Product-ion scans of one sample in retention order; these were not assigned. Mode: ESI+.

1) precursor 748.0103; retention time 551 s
99.081 = 41
103.039 = 29
115.077 = 41
117.090 = 100
157.119 = 47
175.133 = 67
179.099 = 39
184.077 = 29
186.124 = 33
233.172 = 62
433.234 = 30
491.321 = 31
505.325 = 39
665.404 = 34

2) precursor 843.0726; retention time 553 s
87.043 = 34
99.079 = 56
103.036 = 21
117.091 = 100
157.103 = 17
157.123 = 41
175.135 = 31
233.172 = 45
505.332 = 17
577.354 = 17
593.351 = 21
753.467 = 17
839.039 = 22
839.547 = 29

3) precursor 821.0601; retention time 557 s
99.077 = 44
103.040 = 58
108.085 = 30
115.074 = 62
117.090 = 91
157.120 = 54
175.133 = 100
176.137 = 30
186.107 = 39
233.175 = 49
405.209 = 28
447.299 = 34
695.426 = 33
817.044 = 29

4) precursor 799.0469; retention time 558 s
103.040 = 42
115.075 = 34
117.090 = 100
157.122 = 36
175.127 = 54
179.096 = 33
233.172 = 37
389.213 = 23
419.220 = 35
419.274 = 27
563.338 = 31
709.438 = 25
795.544 = 30
797.496 = 25

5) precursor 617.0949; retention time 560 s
103.038 = 23
117.090 = 12
133.084 = 13
351.957 = 19
389.248 = 10
393.967 = 21
415.971 = 13
455.985 = 24
475.992 = 32
477.984 = 59
521.322 = 10
540.002 = 100
558.008 = 37
615.380 = 20

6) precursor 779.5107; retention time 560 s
99.080 = 6
115.074 = 8
117.089 = 15
131.071 = 6
157.121 = 6
175.130 = 13
186.123 = 12
433.239 = 6
447.254 = 8
563.337 = 7
563.373 = 6
665.402 = 7
723.449 = 7
779.510 = 100

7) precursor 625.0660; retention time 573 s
331.954 = 2
355.067 = 2
393.968 = 2
413.972 = 2
455.986 = 2
475.988 = 3
477.985 = 3
540.000 = 10
541.003 = 2
558.011 = 4
621.892 = 1
622.024 = 100
623.026 = 18
625.066 = 4

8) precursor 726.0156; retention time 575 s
99.080 = 28
115.074 = 29
117.091 = 100
157.101 = 35
175.132 = 78
233.174 = 55
291.217 = 35
389.250 = 54
447.289 = 33
505.331 = 69
542.487 = 37
563.365 = 40
679.451 = 28
723.460 = 34

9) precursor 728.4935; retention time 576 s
99.080 = 6
117.091 = 11
157.104 = 5
157.120 = 4
175.132 = 7
331.205 = 6
389.247 = 9
447.291 = 7
505.331 = 10
563.367 = 7
621.412 = 5
679.454 = 5
726.782 = 7
728.494 = 100

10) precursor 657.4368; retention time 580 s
89.060 = 65
103.037 = 71
117.090 = 96
147.101 = 43
175.133 = 92
177.113 = 57
447.254 = 42
447.285 = 45
477.298 = 44
563.369 = 47
579.335 = 42
654.076 = 48
654.411 = 100
654.757 = 44

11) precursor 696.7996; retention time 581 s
87.043 = 50
89.058 = 38
115.074 = 66
117.090 = 100
133.085 = 67
157.120 = 48
175.132 = 84
177.111 = 38
233.173 = 51
403.242 = 37
651.421 = 37
693.443 = 62
693.779 = 54
694.095 = 34

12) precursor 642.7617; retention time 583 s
87.044 = 65
89.059 = 67
99.078 = 61
103.037 = 56
115.075 = 57
117.090 = 76
133.085 = 60
175.132 = 100
233.172 = 54
375.191 = 49
389.207 = 48
639.403 = 92
639.748 = 63
640.403 = 62

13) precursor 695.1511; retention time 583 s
89.058 = 40
99.079 = 81
117.091 = 92
133.084 = 94
157.122 = 42
175.133 = 100
177.111 = 41
233.173 = 61
505.291 = 50
566.540 = 94
567.547 = 83
692.774 = 87
693.103 = 92
693.455 = 77

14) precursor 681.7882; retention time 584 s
115.075 = 37
117.089 = 41
133.084 = 40
151.086 = 18
175.129 = 38
177.111 = 18
349.178 = 18
447.272 = 19
535.344 = 18
538.512 = 100
667.383 = 18
678.430 = 32
678.769 = 22
679.446 = 58

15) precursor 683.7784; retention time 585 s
87.042 = 6
89.060 = 7
99.079 = 5
115.075 = 5
117.089 = 9
133.085 = 7
157.116 = 5
175.129 = 7
233.171 = 5
477.297 = 5
539.516 = 5
563.363 = 5
681.419 = 7
683.779 = 100

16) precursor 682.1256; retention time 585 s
89.059 = 38
99.079 = 38
115.074 = 42
117.090 = 100
133.084 = 85
157.121 = 52
175.133 = 61
177.114 = 30
393.210 = 33
538.511 = 69
539.518 = 54
565.354 = 30
679.109 = 32
679.446 = 88

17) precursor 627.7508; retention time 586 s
87.043 = 77
99.079 = 73
103.038 = 48
117.088 = 75
175.131 = 54
299.059 = 48
355.068 = 100
389.250 = 61
447.290 = 80
448.263 = 49
605.390 = 77
624.396 = 96
624.726 = 64
625.056 = 61

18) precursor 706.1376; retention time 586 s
99.079 = 8
115.074 = 5
117.089 = 5
133.084 = 5
157.120 = 7
175.131 = 7
184.072 = 100
185.074 = 4
233.172 = 5
417.247 = 4
683.446 = 5
683.780 = 5
703.114 = 7
706.131 = 5

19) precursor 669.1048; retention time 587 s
99.080 = 5
115.071 = 4
117.089 = 11
133.085 = 7
144.075 = 5
157.123 = 7
175.133 = 6
377.215 = 4
447.271 = 5
477.298 = 4
563.371 = 4
637.404 = 5
666.415 = 7
669.101 = 100

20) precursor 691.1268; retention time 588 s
87.042 = 60
99.079 = 49
103.037 = 35
115.073 = 35
117.090 = 82
133.084 = 54
157.121 = 36
175.132 = 72
233.174 = 59
566.543 = 100
567.547 = 62
669.441 = 39
687.766 = 56
688.103 = 44

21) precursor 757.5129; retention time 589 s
117.089 = 9
157.121 = 4
175.132 = 6
186.123 = 4
233.174 = 6
389.246 = 6
447.289 = 9
448.296 = 3
505.329 = 8
506.334 = 3
563.369 = 8
621.412 = 6
679.454 = 6
757.512 = 100

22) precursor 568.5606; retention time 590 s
95.085 = 4
254.282 = 6
266.282 = 38
267.283 = 6
282.276 = 8
284.294 = 100
285.298 = 33
302.303 = 15
310.305 = 4
532.538 = 7
550.482 = 5
550.551 = 88
551.554 = 40
552.562 = 5

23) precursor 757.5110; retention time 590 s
117.089 = 9
157.103 = 4
157.121 = 5
175.131 = 7
186.122 = 5
233.172 = 5
389.249 = 6
447.291 = 10
505.328 = 10
563.369 = 11
564.380 = 4
621.415 = 6
679.454 = 5
757.512 = 100

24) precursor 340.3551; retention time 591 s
88.075 = 15
340.355 = 100

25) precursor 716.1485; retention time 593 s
89.059 = 57
115.074 = 65
117.089 = 70
133.084 = 65
157.123 = 62
175.130 = 100
177.111 = 75
233.174 = 49
447.284 = 43
593.384 = 50
711.448 = 44
712.785 = 66
713.132 = 44
713.460 = 60

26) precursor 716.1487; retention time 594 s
89.060 = 45
99.080 = 36
115.075 = 40
117.090 = 64
133.085 = 100
144.075 = 41
157.121 = 54
175.130 = 51
233.172 = 33
396.237 = 25
712.461 = 45
712.805 = 28
713.123 = 42
713.463 = 56

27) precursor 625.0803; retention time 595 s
331.952 = 1
393.966 = 2
413.973 = 2
415.966 = 1
455.979 = 2
475.986 = 2
477.982 = 4
540.001 = 10
541.004 = 2
558.009 = 4
622.021 = 100
623.025 = 17
625.076 = 10

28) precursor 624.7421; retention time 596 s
393.963 = 2
413.970 = 2
415.968 = 2
447.287 = 1
455.979 = 2
475.988 = 2
477.984 = 4
505.330 = 1
540.001 = 10
541.007 = 1
558.004 = 3
622.021 = 100
623.024 = 15
624.741 = 12

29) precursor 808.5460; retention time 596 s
99.080 = 6
117.088 = 7
157.121 = 6
175.131 = 9
186.123 = 5
375.230 = 4
389.246 = 5
433.273 = 7
447.286 = 5
491.315 = 5
549.356 = 7
563.372 = 6
665.438 = 7
808.546 = 100

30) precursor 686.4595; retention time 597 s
87.042 = 41
99.079 = 53
115.075 = 58
117.090 = 100
133.085 = 39
151.084 = 27
157.120 = 29
175.130 = 81
463.279 = 30
477.294 = 33
609.376 = 26
683.439 = 66
683.775 = 51
684.124 = 28

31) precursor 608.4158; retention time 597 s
115.074 = 98
117.089 = 81
175.130 = 100
215.142 = 50
389.247 = 79
391.218 = 45
447.287 = 73
449.270 = 48
491.317 = 48
505.329 = 88
506.326 = 46
507.316 = 75
563.367 = 71
605.063 = 50

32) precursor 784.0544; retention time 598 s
117.089 = 70
157.121 = 31
175.132 = 56
233.173 = 30
389.248 = 41
447.288 = 38
505.328 = 41
563.368 = 31
621.409 = 33
679.456 = 30
780.839 = 86
781.175 = 90
781.508 = 100
781.844 = 36

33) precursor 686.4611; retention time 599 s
87.042 = 25
99.078 = 38
115.074 = 30
117.090 = 85
133.084 = 58
157.119 = 22
175.130 = 59
233.173 = 35
447.281 = 25
623.381 = 20
682.770 = 37
683.108 = 65
683.440 = 100
683.770 = 44

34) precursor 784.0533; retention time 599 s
117.089 = 73
175.131 = 61
186.123 = 36
389.246 = 44
447.284 = 61
505.327 = 58
563.370 = 52
621.409 = 45
679.453 = 30
737.491 = 33
780.838 = 68
781.169 = 100
781.506 = 74
781.839 = 35

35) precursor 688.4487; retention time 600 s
89.058 = 6
99.079 = 8
117.089 = 13
133.085 = 8
166.089 = 5
175.131 = 10
447.275 = 6
469.281 = 6
505.322 = 5
566.547 = 7
621.399 = 7
667.408 = 6
683.412 = 5
688.448 = 100

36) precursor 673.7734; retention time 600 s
89.059 = 6
99.079 = 7
115.074 = 5
117.089 = 12
133.083 = 6
157.120 = 5
175.130 = 6
391.225 = 5
433.269 = 5
447.266 = 5
477.298 = 5
535.339 = 5
579.361 = 5
673.772 = 100

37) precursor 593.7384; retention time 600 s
117.089 = 72
133.084 = 35
157.124 = 34
175.131 = 51
233.172 = 41
310.308 = 100
313.190 = 33
389.247 = 99
447.287 = 74
504.320 = 53
505.324 = 55
521.321 = 46
579.367 = 35
591.371 = 33

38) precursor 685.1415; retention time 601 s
89.057 = 11
117.088 = 17
133.085 = 13
157.122 = 16
175.130 = 16
190.901 = 9
233.173 = 11
447.286 = 18
505.319 = 9
563.354 = 9
659.098 = 9
682.768 = 88
683.103 = 100
683.433 = 69

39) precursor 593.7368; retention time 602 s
117.089 = 59
157.119 = 33
175.129 = 34
284.811 = 33
310.307 = 100
311.309 = 34
327.329 = 48
371.238 = 34
389.244 = 50
405.235 = 32
447.285 = 72
505.328 = 47
563.365 = 32
591.382 = 39

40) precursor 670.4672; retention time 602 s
89.058 = 17
115.073 = 17
117.088 = 37
133.085 = 22
157.119 = 23
175.130 = 34
233.171 = 17
389.240 = 21
418.246 = 16
447.273 = 23
563.366 = 17
668.088 = 90
668.423 = 100
668.761 = 43

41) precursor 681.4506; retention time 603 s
87.042 = 62
99.078 = 56
115.074 = 60
117.090 = 85
133.082 = 48
157.118 = 47
175.130 = 100
393.202 = 47
447.281 = 49
658.758 = 60
659.098 = 75
678.096 = 42
678.428 = 78
679.435 = 89

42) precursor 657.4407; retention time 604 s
99.079 = 73
117.087 = 75
133.081 = 51
157.118 = 66
175.128 = 78
233.169 = 58
313.190 = 49
389.238 = 60
421.230 = 50
447.280 = 72
505.320 = 64
563.361 = 81
654.078 = 100
654.414 = 62

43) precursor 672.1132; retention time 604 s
87.042 = 41
115.073 = 36
117.087 = 100
175.130 = 65
349.174 = 35
389.240 = 40
447.275 = 56
505.314 = 63
563.360 = 56
621.399 = 45
668.423 = 78
668.754 = 77
669.094 = 71
669.425 = 65

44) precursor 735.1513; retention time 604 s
87.042 = 37
99.078 = 49
115.073 = 36
117.089 = 58
133.083 = 68
151.080 = 28
157.117 = 38
175.129 = 80
233.168 = 39
363.188 = 36
697.417 = 33
732.127 = 100
732.466 = 80
732.801 = 39

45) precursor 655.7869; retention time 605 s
115.071 = 28
117.088 = 61
133.083 = 33
157.122 = 30
175.130 = 41
177.109 = 30
233.169 = 28
447.284 = 34
505.324 = 34
563.360 = 42
621.402 = 37
653.408 = 94
653.744 = 100
654.083 = 50

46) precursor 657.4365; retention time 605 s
99.075 = 50
117.087 = 100
133.083 = 43
157.119 = 51
175.128 = 58
233.169 = 46
389.242 = 52
447.282 = 70
505.321 = 64
563.359 = 63
621.400 = 66
653.392 = 49
654.081 = 67
654.414 = 80

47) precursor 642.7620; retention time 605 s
99.077 = 46
117.087 = 100
133.083 = 58
151.081 = 45
157.118 = 51
175.126 = 92
186.121 = 45
389.241 = 62
447.278 = 70
491.307 = 59
493.283 = 47
505.318 = 64
563.364 = 49
639.400 = 82

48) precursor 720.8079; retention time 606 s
87.042 = 65
89.057 = 39
99.078 = 36
115.072 = 45
117.088 = 100
133.081 = 79
157.118 = 34
175.128 = 74
463.276 = 34
521.313 = 36
709.449 = 33
717.454 = 43
717.800 = 57
718.122 = 50

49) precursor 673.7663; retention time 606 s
99.077 = 7
117.087 = 15
157.119 = 6
175.129 = 6
313.189 = 6
349.176 = 6
389.240 = 7
418.253 = 6
447.271 = 8
505.321 = 7
563.356 = 9
621.405 = 5
639.371 = 5
673.763 = 100

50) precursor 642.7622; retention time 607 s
115.073 = 52
117.088 = 96
133.082 = 61
157.118 = 58
175.129 = 100
177.110 = 50
389.239 = 94
447.279 = 88
490.296 = 57
505.319 = 71
551.323 = 51
563.361 = 58
621.401 = 54
639.741 = 47

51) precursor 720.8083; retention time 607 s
87.042 = 38
89.057 = 51
99.077 = 49
117.087 = 100
133.083 = 84
144.074 = 43
157.117 = 71
175.130 = 72
177.108 = 46
477.293 = 38
695.435 = 39
717.456 = 64
717.787 = 70
718.125 = 41

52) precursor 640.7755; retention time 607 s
99.078 = 64
117.087 = 100
133.083 = 78
175.127 = 94
233.169 = 68
377.203 = 54
389.241 = 75
447.280 = 94
505.325 = 99
563.360 = 62
609.370 = 57
621.401 = 73
638.736 = 87
639.068 = 83

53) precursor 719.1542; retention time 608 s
99.078 = 36
117.087 = 53
133.083 = 45
175.128 = 44
177.108 = 27
264.263 = 42
491.302 = 30
607.379 = 20
651.402 = 23
695.434 = 28
711.423 = 21
716.782 = 84
717.120 = 100
717.450 = 73

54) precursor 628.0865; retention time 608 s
87.041 = 52
117.088 = 100
133.082 = 47
157.119 = 54
175.127 = 71
389.239 = 87
391.219 = 69
439.268 = 46
447.280 = 61
468.294 = 68
505.319 = 82
563.361 = 47
621.400 = 52
623.383 = 48

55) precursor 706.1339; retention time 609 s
87.041 = 41
99.077 = 43
117.086 = 80
133.082 = 67
157.119 = 57
175.129 = 100
177.107 = 59
184.069 = 66
233.170 = 41
667.401 = 41
681.420 = 50
702.779 = 50
703.115 = 88
703.455 = 46

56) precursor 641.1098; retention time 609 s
117.087 = 58
175.129 = 37
389.241 = 42
435.244 = 30
447.281 = 50
490.301 = 30
505.320 = 26
551.325 = 25
563.358 = 38
609.367 = 34
621.406 = 35
638.738 = 100
639.069 = 73
639.408 = 66

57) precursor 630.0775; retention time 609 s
117.087 = 13
157.118 = 7
175.129 = 9
389.241 = 13
391.217 = 6
409.755 = 6
439.265 = 8
447.279 = 14
468.287 = 7
505.323 = 8
563.361 = 10
621.403 = 7
623.377 = 8
630.072 = 100

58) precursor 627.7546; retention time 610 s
99.077 = 67
117.087 = 100
175.129 = 59
389.240 = 64
410.247 = 52
433.267 = 46
447.281 = 92
468.292 = 54
505.326 = 69
507.299 = 61
563.363 = 85
565.342 = 47
621.404 = 63
624.731 = 55

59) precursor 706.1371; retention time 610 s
87.042 = 40
99.078 = 43
115.072 = 39
117.088 = 90
133.083 = 60
157.118 = 46
175.129 = 86
184.069 = 100
233.170 = 48
702.439 = 45
702.778 = 99
703.110 = 73
703.450 = 46
703.783 = 36

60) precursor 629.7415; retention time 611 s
117.087 = 5
157.102 = 4
175.128 = 6
313.191 = 4
389.241 = 8
391.228 = 4
410.242 = 4
438.272 = 4
447.281 = 7
505.322 = 5
563.363 = 5
621.400 = 4
623.381 = 5
629.741 = 100

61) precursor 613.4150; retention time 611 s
87.042 = 51
89.057 = 43
117.089 = 85
175.129 = 64
233.168 = 67
347.195 = 43
359.218 = 45
388.237 = 39
389.240 = 96
417.258 = 46
447.283 = 100
448.285 = 38
491.305 = 45
505.320 = 76

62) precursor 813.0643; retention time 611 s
99.078 = 35
115.072 = 39
117.088 = 100
157.100 = 40
175.128 = 80
186.119 = 53
233.169 = 52
389.241 = 70
447.281 = 71
505.323 = 68
563.362 = 71
621.400 = 67
679.448 = 63
737.483 = 49

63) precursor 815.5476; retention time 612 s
117.089 = 9
157.102 = 4
157.119 = 4
175.130 = 7
186.120 = 5
389.242 = 8
447.284 = 9
505.325 = 9
563.364 = 8
621.406 = 7
679.449 = 7
737.489 = 6
795.534 = 4
815.547 = 100

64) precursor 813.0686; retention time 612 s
99.078 = 39
117.088 = 94
157.101 = 45
157.120 = 41
175.130 = 100
186.121 = 50
233.171 = 61
389.244 = 76
447.286 = 87
505.324 = 92
563.364 = 79
621.406 = 72
679.447 = 66
737.490 = 55

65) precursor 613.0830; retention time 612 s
117.089 = 88
133.083 = 44
157.101 = 50
175.130 = 40
233.171 = 49
331.202 = 44
389.243 = 65
390.250 = 42
405.237 = 73
446.278 = 52
447.285 = 100
463.273 = 46
505.326 = 64
563.366 = 68

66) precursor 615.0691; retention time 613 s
115.073 = 3
117.091 = 5
175.129 = 7
186.120 = 3
313.195 = 4
388.236 = 3
389.243 = 7
405.237 = 6
447.284 = 8
463.278 = 4
504.321 = 3
505.326 = 6
563.367 = 5
615.071 = 100

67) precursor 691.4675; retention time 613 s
89.057 = 50
99.080 = 49
115.072 = 50
117.089 = 100
133.083 = 58
157.120 = 52
175.130 = 59
233.173 = 53
447.279 = 42
563.366 = 37
621.408 = 39
687.772 = 39
688.107 = 51
688.448 = 64

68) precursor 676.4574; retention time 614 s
99.079 = 45
115.074 = 44
117.091 = 100
133.083 = 83
157.121 = 49
175.132 = 74
177.109 = 49
233.173 = 43
463.282 = 40
521.323 = 39
651.414 = 43
673.437 = 98
673.763 = 58
674.111 = 85

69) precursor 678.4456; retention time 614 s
99.079 = 5
115.074 = 4
117.089 = 7
133.085 = 5
175.130 = 4
361.217 = 3
381.228 = 3
388.236 = 3
433.263 = 3
447.285 = 4
607.394 = 3
675.422 = 3
675.930 = 3
678.444 = 100

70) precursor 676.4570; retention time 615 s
89.058 = 33
117.090 = 100
133.084 = 43
157.121 = 43
175.129 = 64
389.245 = 33
447.286 = 27
477.297 = 29
505.324 = 35
563.365 = 27
651.419 = 34
673.099 = 27
673.437 = 69
673.770 = 37

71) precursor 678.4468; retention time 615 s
89.057 = 3
99.080 = 5
115.073 = 3
117.090 = 6
133.083 = 4
175.130 = 5
177.108 = 3
233.171 = 4
389.246 = 4
447.288 = 4
505.329 = 4
563.367 = 4
675.427 = 5
678.444 = 100

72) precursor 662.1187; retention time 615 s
87.043 = 33
117.089 = 90
133.084 = 37
175.130 = 41
405.237 = 39
419.251 = 46
463.276 = 30
477.301 = 39
482.306 = 32
549.355 = 30
593.378 = 35
658.762 = 31
659.097 = 100
659.425 = 39

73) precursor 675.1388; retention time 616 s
99.079 = 50
115.074 = 55
117.088 = 98
133.084 = 50
157.121 = 39
175.131 = 46
233.172 = 56
447.281 = 71
505.327 = 59
563.367 = 49
653.399 = 40
672.763 = 83
673.103 = 100
673.434 = 87

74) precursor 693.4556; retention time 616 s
99.079 = 10
115.073 = 7
117.089 = 15
157.118 = 9
175.130 = 9
331.204 = 6
349.178 = 8
389.239 = 11
447.281 = 18
505.322 = 12
563.367 = 11
621.408 = 10
679.445 = 10
693.454 = 100

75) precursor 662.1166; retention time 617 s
99.077 = 44
115.074 = 55
117.089 = 100
133.086 = 53
157.120 = 48
175.131 = 57
388.239 = 36
477.297 = 34
549.347 = 33
593.382 = 34
651.417 = 39
658.763 = 47
659.099 = 79
659.430 = 35

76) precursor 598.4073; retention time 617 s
115.072 = 44
117.089 = 73
313.188 = 41
371.236 = 36
389.250 = 84
395.243 = 46
419.254 = 43
438.289 = 37
447.288 = 100
477.297 = 37
482.311 = 37
505.330 = 45
563.365 = 55
595.388 = 38

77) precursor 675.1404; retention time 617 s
115.074 = 37
117.089 = 68
133.085 = 35
175.130 = 46
233.172 = 33
389.245 = 35
433.270 = 29
447.287 = 35
505.324 = 31
621.404 = 30
653.399 = 31
672.765 = 97
673.099 = 100
673.435 = 55

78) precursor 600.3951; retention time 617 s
117.089 = 4
175.130 = 4
361.212 = 3
375.227 = 3
389.245 = 4
395.244 = 4
419.259 = 3
447.283 = 7
477.296 = 3
505.326 = 6
506.338 = 2
563.369 = 4
593.374 = 4
600.396 = 100

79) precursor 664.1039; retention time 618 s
89.059 = 5
99.079 = 5
117.090 = 12
133.083 = 6
157.119 = 5
175.131 = 7
177.110 = 5
233.170 = 5
447.287 = 7
491.305 = 5
505.329 = 6
607.396 = 5
621.410 = 5
664.105 = 100

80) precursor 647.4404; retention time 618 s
99.080 = 39
115.074 = 28
117.089 = 64
157.121 = 59
175.129 = 33
361.213 = 31
419.253 = 40
447.288 = 37
477.297 = 33
535.338 = 29
549.350 = 33
644.089 = 67
644.421 = 100
644.753 = 53

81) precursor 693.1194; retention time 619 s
99.079 = 5
115.074 = 4
117.089 = 8
133.083 = 5
175.130 = 7
190.900 = 6
349.178 = 4
389.240 = 6
447.281 = 10
505.321 = 9
563.362 = 10
621.405 = 8
679.445 = 5
693.119 = 100

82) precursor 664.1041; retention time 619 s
117.089 = 11
133.083 = 7
157.120 = 7
175.130 = 7
186.121 = 5
432.263 = 6
447.286 = 7
490.304 = 5
505.324 = 7
549.344 = 5
563.369 = 7
609.371 = 5
621.406 = 9
664.102 = 100

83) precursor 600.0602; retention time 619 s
99.078 = 2
115.073 = 2
117.090 = 5
157.121 = 3
361.213 = 4
375.230 = 3
380.236 = 3
424.263 = 3
431.270 = 3
447.287 = 5
477.306 = 3
505.324 = 7
535.335 = 3
600.061 = 100

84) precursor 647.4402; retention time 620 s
87.042 = 36
99.078 = 42
115.073 = 41
117.089 = 100
157.120 = 55
175.129 = 65
389.242 = 44
433.271 = 40
447.284 = 62
505.323 = 54
563.368 = 51
644.075 = 37
644.416 = 43
644.753 = 48

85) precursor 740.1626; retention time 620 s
89.060 = 45
99.078 = 45
115.073 = 53
117.089 = 75
133.083 = 66
157.120 = 51
175.130 = 78
233.168 = 37
579.362 = 36
736.469 = 79
736.807 = 95
737.141 = 100
737.485 = 90
737.808 = 38

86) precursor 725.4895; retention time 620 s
89.058 = 30
99.078 = 28
117.089 = 100
133.083 = 43
157.121 = 57
175.131 = 70
177.110 = 28
233.172 = 28
435.251 = 46
722.133 = 60
722.468 = 96
722.801 = 72
723.462 = 33
725.479 = 52

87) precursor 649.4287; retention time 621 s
117.090 = 7
157.120 = 6
175.129 = 6
389.241 = 7
391.227 = 5
433.273 = 5
439.274 = 6
447.283 = 8
468.289 = 5
505.323 = 7
563.367 = 8
621.409 = 6
623.388 = 5
649.426 = 100

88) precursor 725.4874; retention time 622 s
87.042 = 38
89.057 = 45
99.079 = 36
115.073 = 37
117.089 = 100
133.085 = 50
157.121 = 41
175.130 = 61
177.108 = 28
579.358 = 25
722.131 = 48
722.471 = 77
722.796 = 34
725.481 = 47

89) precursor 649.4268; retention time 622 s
117.089 = 10
157.120 = 6
175.129 = 8
333.183 = 6
389.242 = 6
439.274 = 5
447.284 = 8
468.291 = 5
497.311 = 6
505.330 = 8
507.309 = 5
621.410 = 6
623.391 = 5
649.424 = 100

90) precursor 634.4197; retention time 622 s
87.043 = 4
99.079 = 4
108.084 = 4
115.071 = 4
117.089 = 11
175.130 = 9
389.243 = 4
419.258 = 4
447.284 = 7
505.324 = 6
563.364 = 5
631.385 = 4
631.649 = 4
634.415 = 100

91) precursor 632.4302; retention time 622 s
87.042 = 49
117.088 = 100
157.120 = 45
175.129 = 74
389.243 = 75
447.285 = 85
475.303 = 43
504.317 = 50
505.321 = 72
563.361 = 49
593.376 = 39
621.400 = 54
629.408 = 64
629.738 = 68

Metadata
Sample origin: Rattus norvegicus
MS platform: impact
Material: cecal content
Method: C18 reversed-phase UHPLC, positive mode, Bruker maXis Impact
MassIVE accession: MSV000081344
